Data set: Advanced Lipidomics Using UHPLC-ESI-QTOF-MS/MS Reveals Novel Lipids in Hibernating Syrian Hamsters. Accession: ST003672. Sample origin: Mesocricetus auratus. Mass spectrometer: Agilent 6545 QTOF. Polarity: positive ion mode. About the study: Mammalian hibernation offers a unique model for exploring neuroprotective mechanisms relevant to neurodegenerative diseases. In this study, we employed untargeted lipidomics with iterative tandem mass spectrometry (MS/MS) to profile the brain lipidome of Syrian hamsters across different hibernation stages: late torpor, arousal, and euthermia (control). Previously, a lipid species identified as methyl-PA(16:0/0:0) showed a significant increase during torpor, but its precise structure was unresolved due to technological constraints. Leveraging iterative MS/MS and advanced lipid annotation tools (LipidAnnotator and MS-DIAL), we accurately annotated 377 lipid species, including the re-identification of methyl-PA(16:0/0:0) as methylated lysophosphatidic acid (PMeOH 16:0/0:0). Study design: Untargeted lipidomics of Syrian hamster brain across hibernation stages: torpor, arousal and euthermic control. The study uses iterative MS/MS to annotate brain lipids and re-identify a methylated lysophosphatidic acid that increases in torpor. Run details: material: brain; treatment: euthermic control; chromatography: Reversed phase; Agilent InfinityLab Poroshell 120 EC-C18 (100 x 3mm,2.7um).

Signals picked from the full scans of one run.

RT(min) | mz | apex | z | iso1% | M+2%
7.66 | 770.509 | 1.8e3 | - | - | -
7.66 | 893.465 | 9.7e2 | 1 | 68 | -
7.66 | 894.634 | 9.0e2 | - | - | -
7.66 | 515.347 | 7.9e2 | - | - | -
7.66 | 286.232 | 7.0e2 | - | - | -
7.66 | 416.275 | 5.7e2 | - | - | -
7.66 | 411.314 | 5.4e2 | - | - | -
7.68 | 868.617 | 1.7e3 | - | - | -
7.68 | 850.475 | 1.6e3 | 1 | 51 | -
7.68 | 936.492 | 1.4e3 | - | - | -
7.68 | 424.339 | 1.2e3 | - | - | -
7.68 | 802.477 | 1.1e3 | 1 | 62 | -
7.68 | 870.540 | 1.1e3 | 1 | 58 | -
7.68 | 916.485 | 1.1e3 | 1 | 73 | -
7.68 | 906.480 | 1.0e3 | - | - | -
7.68 | 847.600 | 9.4e2 | - | - | -
7.68 | 866.445 | 7.0e2 | - | - | -
7.68 | 988.489 | 6.7e2 | - | - | -
7.68 | 285.335 | 6.7e2 | - | - | -
7.68 | 930.480 | 6.2e2 | - | - | -
7.68 | 1078.439 | 6.2e2 | - | - | -
7.68 | 1496.066 | 5.8e2 | 1 | 111 | -
7.68 | 334.223 | 5.4e2 | - | - | -
7.69 | 996.433 | 1.8e3 | 1 | 50 | 25
7.69 | 1528.035 | 1.5e3 | 1 | 88 | 53
7.69 | 848.479 | 1.2e3 | 1 | 55 | -
7.69 | 1552.053 | 8.7e2 | 1 | 78 | -
7.69 | 1601.063 | 7.8e2 | - | - | -
7.69 | 471.323 | 6.8e2 | - | - | -
7.69 | 1551.020 | 6.4e2 | - | - | -
7.69 | 1574.033 | 6.1e2 | - | - | -
7.69 | 151.121 | 5.8e2 | - | - | -
7.69 | 771.566 | 5.5e2 | - | - | -
7.71 | 445.303 | 6.8e2 | - | - | -
7.71 | 400.346 | 6.1e2 | - | - | -
7.71 | 465.332 | 5.8e2 | - | - | -
7.71 | 485.440 | 5.8e2 | - | - | -
7.71 | 383.270 | 5.6e2 | - | - | -
7.74 | 794.613 | 1.6e3 | 1 | 59 | -
7.74 | 389.397 | 6.6e2 | - | - | -
7.74 | 776.574 | 6.5e2 | - | - | -
7.76 | 858.600 | 5.0e3 | 1 | 55 | 18
7.76 | 772.629 | 2.4e3 | 1 | 47 | -
7.76 | 754.618 | 2.1e3 | 1 | 63 | -
7.76 | 916.653 | 1.6e3 | 1 | 73 | -
7.76 | 1546.082 | 9.8e2 | 1 | 103 | 60
7.76 | 896.550 | 9.3e2 | 1 | 54 | -
7.76 | 880.582 | 5.4e2 | - | - | -
7.76 | 509.503 | 5.3e2 | - | - | -
7.78 | 726.587 | 4.8e3 | 1 | 59 | -
7.78 | 540.303 | 2.1e3 | 1 | 29 | -
7.78 | 844.543 | 1.3e3 | 1 | 54 | -
7.78 | 950.508 | 1.3e3 | 1 | 66 | -
7.78 | 1514.114 | 1.1e3 | 1 | 87 | 53
7.78 | 779.547 | 9.3e2 | 2 | 79 | -
7.78 | 708.577 | 9.0e2 | - | - | -
7.78 | 911.550 | 8.7e2 | - | - | -
7.78 | 968.556 | 7.1e2 | - | - | -
7.78 | 421.360 | 7.0e2 | - | - | -
7.78 | 135.044 | 6.5e2 | - | - | -
7.78 | 457.410 | 6.2e2 | - | - | -
7.78 | 856.654 | 6.0e2 | - | - | -
7.79 | 1564.129 | 3.3e3 | 1 | 99 | 50
7.79 | 912.549 | 3.2e3 | 1 | 47 | 16
7.79 | 889.529 | 2.9e3 | 1 | 58 | 21
7.79 | 690.507 | 2.9e3 | 1 | 49 | -
7.79 | 846.540 | 1.7e3 | 1 | 56 | -
7.79 | 600.324 | 9.9e2 | - | - | -
7.79 | 984.551 | 8.2e2 | - | - | -
7.79 | 922.626 | 6.9e2 | - | - | -
7.79 | 338.255 | 6.9e2 | - | - | -
7.79 | 712.488 | 6.3e2 | - | - | -
7.79 | 940.523 | 6.1e2 | - | - | -
7.79 | 864.510 | 5.5e2 | - | - | -
7.81 | 798.644 | 2.6e3 | 1 | 48 | -
7.81 | 620.573 | 2.2e3 | 1 | 45 | -
7.81 | 820.626 | 1.6e3 | 1 | 58 | -
7.81 | 992.497 | 1.4e3 | 1 | 66 | -
7.81 | 1572.098 | 1.1e3 | 1 | 82 | -
7.81 | 771.513 | 9.8e2 | - | - | -
7.81 | 924.505 | 6.6e2 | - | - | -
7.83 | 721.549 | 1.4e3 | 1 | 58 | -
7.83 | 401.348 | 1.1e3 | - | - | -
7.83 | 797.580 | 9.5e2 | - | - | -
7.83 | 819.528 | 7.4e2 | - | - | -
7.83 | 389.259 | 6.4e2 | - | - | -
7.84 | 748.528 | 4.9e3 | 1 | 42 | 16
7.84 | 780.634 | 1.9e3 | 1 | 60 | -
7.84 | 723.514 | 5.8e2 | - | - | -
7.86 | 856.505 | 1.5e3 | 1 | 48 | -
7.86 | 728.587 | 1.1e3 | - | - | -
7.86 | 424.339 | 1.0e3 | - | - | -
7.86 | 922.566 | 9.5e2 | 1 | 68 | -
7.86 | 171.155 | 7.8e2 | - | - | -
7.86 | 768.552 | 7.3e2 | - | - | -
7.86 | 919.481 | 6.0e2 | 1 | 72 | -
7.88 | 705.590 | 5.0e3 | 1 | 52 | 12
7.88 | 916.505 | 1.8e3 | 1 | 61 | -
7.88 | 826.607 | 1.4e3 | 1 | 56 | -
7.88 | 874.497 | 8.6e2 | - | - | -
